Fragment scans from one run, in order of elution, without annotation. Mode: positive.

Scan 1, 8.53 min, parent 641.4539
major, over 40%: 641.455. minor, up to 10%: 117.093	175.139	305.163	325.209	337.115	611.424	638.439	638.943	639.438.

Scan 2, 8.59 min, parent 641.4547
major, over 40%: 641.455. minor, up to 10%: 117.094	325.209	337.116	447.305	638.437.

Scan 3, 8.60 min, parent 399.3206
major, over 40%: 399.321. moderate, 10 to 40%: 337.115.

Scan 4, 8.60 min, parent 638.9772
major, over 40%: 117.095	175.139	233.183	325.207	337.116	389.265	636.442	637.447. moderate, 10 to 40%: 563.399	635.446.

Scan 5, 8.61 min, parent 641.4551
major, over 40%: 641.455. minor, up to 10%: 117.094	305.168	325.208	337.116	389.262	447.307	621.432	639.432.

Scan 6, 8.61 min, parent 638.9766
major, over 40%: 117.094	325.208	337.115	447.307	637.419	637.453. moderate, 10 to 40%: 331.218	389.258	505.349	621.437.

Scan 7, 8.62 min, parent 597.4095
major, over 40%: 597.409. minor, up to 10%: 261.141	262.141	485.362	574.409	574.910	594.412	594.908	595.417	595.873.

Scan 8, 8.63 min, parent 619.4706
major, over 40%: 540.021. moderate, 10 to 40%: 393.981	413.991	415.980	455.999	476.008	478.003	558.033	616.415	617.437.

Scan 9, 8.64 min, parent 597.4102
major, over 40%: 597.409. minor, up to 10%: 261.140	485.360	574.405	574.900	575.416	594.401	595.371	595.405	595.442.

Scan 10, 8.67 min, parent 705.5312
major, over 40%: 365.147	705.532. moderate, 10 to 40%: 366.149	703.514. minor, up to 10%: 184.078	226.960	702.495	702.533	703.475	703.963.

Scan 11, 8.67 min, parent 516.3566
major, over 40%: 513.389	514.389	516.357. moderate, 10 to 40%: 340.195.

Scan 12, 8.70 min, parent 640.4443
major, over 40%: 640.446. minor, up to 10%: 115.080	325.208	337.114	563.394	590.388	590.901	637.435	637.522	638.444.

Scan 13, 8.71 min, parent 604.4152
major, over 40%: 604.416. minor, up to 10%: 101.063	261.117	365.148	366.153	601.351	601.439	601.464	601.899	602.439.

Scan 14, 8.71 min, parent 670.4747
major, over 40%: 670.475. minor, up to 10%: 325.205	365.150	640.446	667.414	667.471	667.528	667.936	668.464	668.531.

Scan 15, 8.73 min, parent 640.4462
major, over 40%: 640.446. minor, up to 10%: 115.081	305.167	325.207	337.115	338.118	590.397	590.895	637.452	638.425.

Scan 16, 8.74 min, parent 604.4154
major, over 40%: 604.415. moderate, 10 to 40%: 365.147. minor, up to 10%: 101.061	261.117	337.114	601.363	601.438	601.481	601.595	602.400.

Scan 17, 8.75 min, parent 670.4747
major, over 40%: 670.475. minor, up to 10%: 117.093	186.130	325.208	365.144	389.260	667.441	668.462	668.971.

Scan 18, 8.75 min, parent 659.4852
major, over 40%: 117.093	389.258	656.457	656.957	657.504. moderate, 10 to 40%: 175.138	233.181	305.167	447.308	621.430.

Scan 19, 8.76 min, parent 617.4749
major, over 40%: 617.477. minor, up to 10%: 337.111	456.000	476.008	478.000	540.023	558.033	614.609	615.451	615.903.

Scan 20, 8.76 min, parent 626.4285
major, over 40%: 623.049	626.429. minor, up to 10%: 319.322	337.108	541.027	603.431	603.925	623.371	623.447	624.049.

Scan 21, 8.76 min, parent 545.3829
major, over 40%: 545.384. moderate, 10 to 40%: 337.114	543.435. minor, up to 10%: 233.087	249.153	338.121	475.335	542.373	542.451	543.882.

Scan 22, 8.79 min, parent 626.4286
major, over 40%: 626.430. moderate, 10 to 40%: 623.047. minor, up to 10%: 337.113	541.023	603.424	603.928	604.428	623.362	623.439	624.054.

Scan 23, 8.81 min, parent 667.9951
major, over 40%: 117.095	175.138	233.182	313.208	365.147	389.263	447.301	563.395	621.433	665.500.

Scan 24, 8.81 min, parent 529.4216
major, over 40%: 529.422. minor, up to 10%: 526.446	527.375	527.418.

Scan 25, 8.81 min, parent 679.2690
major, over 40%: 337.115	365.146. moderate, 10 to 40%: 338.118	366.151. minor, up to 10%: 367.153	675.965	676.463	677.467.

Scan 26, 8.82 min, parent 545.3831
major, over 40%: 337.114	545.382. moderate, 10 to 40%: 233.085	338.120	543.437. minor, up to 10%: 507.322	542.369	542.871.

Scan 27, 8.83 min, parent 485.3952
major, over 40%: 485.394. minor, up to 10%: 322.879	483.313	483.367.

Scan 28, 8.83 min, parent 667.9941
major, over 40%: 117.094	175.140	186.130	389.264	447.308	505.349	563.393	664.459	665.501	666.458.

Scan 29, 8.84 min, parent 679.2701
major, over 40%: 337.115	365.146. moderate, 10 to 40%: 366.150. minor, up to 10%: 338.118	675.971	676.464	677.461.

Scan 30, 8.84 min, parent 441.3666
major, over 40%: 441.368. minor, up to 10%: 147.122	240.930	315.110	439.367.

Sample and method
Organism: Homo sapiens
Instrument: impact
This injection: clinical group: type 1 diabetes; material: feces; extract: methanol-water (1:1); method: C18 reverse phase, positive ESI, Bruker Maxis Impact
Project: SEED Grants - - Fecal
Accession: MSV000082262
